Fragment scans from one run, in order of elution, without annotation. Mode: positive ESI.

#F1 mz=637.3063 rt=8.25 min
   Product m/z             RA
=============================
      637.3069            235
      582.2469            430
      581.2433            999
      525.2397            103
      525.1786            310
      469.1167            104
      394.0857            138
      393.0841            340
      337.0259            276
      147.1152            100

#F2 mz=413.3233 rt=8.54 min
   Product m/z             RA
=============================
      413.3240            999
      411.3441            134
      291.1221            111
      217.1112            111
      159.1157            134
      137.0858            119
      135.0822            111
      133.0995            145
      109.1043            119
       86.0564            144

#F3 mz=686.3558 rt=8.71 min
   Product m/z             RA
=============================
      671.3373            114
      670.3281            562
      669.3317            999
      614.2824            119
      613.2651            376
      389.3099            124
      369.1832            519
      313.1236            233
      283.1097            111
      245.0892            218

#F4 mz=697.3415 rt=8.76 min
   Product m/z             RA
=============================
      661.2946             45
      660.2897            299
      659.2878            999
      639.3076             42
      638.3065            165
      637.3045            365
      582.2459            121
      581.2425            390
      525.1786             46

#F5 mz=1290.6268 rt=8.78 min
   Product m/z             RA
=============================
     1276.6262             48
      806.5878             41
      659.2846            179
      656.3304             51
      655.3363            129
      654.3315            302
      639.3167             94
      638.3069            370
      637.3018            999
      581.2313             66

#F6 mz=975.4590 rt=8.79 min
   Product m/z             RA
=============================
      675.2558            196
      661.2878            225
      660.2908            326
      659.2926            344
      654.3325            311
      638.3088            500
      637.3054            999
      435.3154            267
      337.2321            182
      336.2433            247

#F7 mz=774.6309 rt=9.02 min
   Product m/z             RA
=============================
      774.6274            113
      633.5809             80
      631.5546             88
      395.2489             89
      385.2788             99
      186.0805             86
      185.0825            126
      184.0728            999
      145.0530             81
      111.1213             89

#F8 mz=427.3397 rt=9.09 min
   Product m/z             RA
=============================
      427.3392            999
      326.3018            164
      324.3186            254
      313.1834            134
      147.1169            222
      147.0807            130
      128.0645            138
      121.1006            138
      113.0934            130
       81.0713            166

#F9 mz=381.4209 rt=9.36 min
   Product m/z             RA
=============================
      381.4205            999
      287.2683             83
      213.9157             84
      213.2300            197
      193.1662            102
      173.0786             83
      147.1170             87
      118.0877             80
      101.0729             78
       95.0830             93

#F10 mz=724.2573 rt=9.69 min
   Product m/z             RA
=============================
      722.6631             68
      686.2355            109
      685.2309            484
      684.2350            261
      683.2343            999
      666.4691             69
      542.4924             80
      185.0757             92
      184.0734            420
      101.0697            188

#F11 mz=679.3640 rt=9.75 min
   Product m/z             RA
=============================
      622.3176            185
      621.3113            512
      565.2462            422
      510.1893            251
      509.1847            999
      453.1223            211
      335.1811            280
      279.1144            339
      271.2020            191
      223.0525            282

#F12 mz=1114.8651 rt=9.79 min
   Product m/z             RA
=============================
      647.5276             48
      496.5613            145
      495.5695            332
      495.2990             75
      494.5655            999
      493.3452             84
      493.2823             65
      491.3775             52
      464.5573             49
      279.0233             50

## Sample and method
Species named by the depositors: Pseudomonas aeruginosa group
Mass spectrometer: maXis
Material: sputum culture in artificial CF medium
Setting: pH 7.5
Project: WinCF pH Experiments
Keywords: cystic fibrosis
Accession: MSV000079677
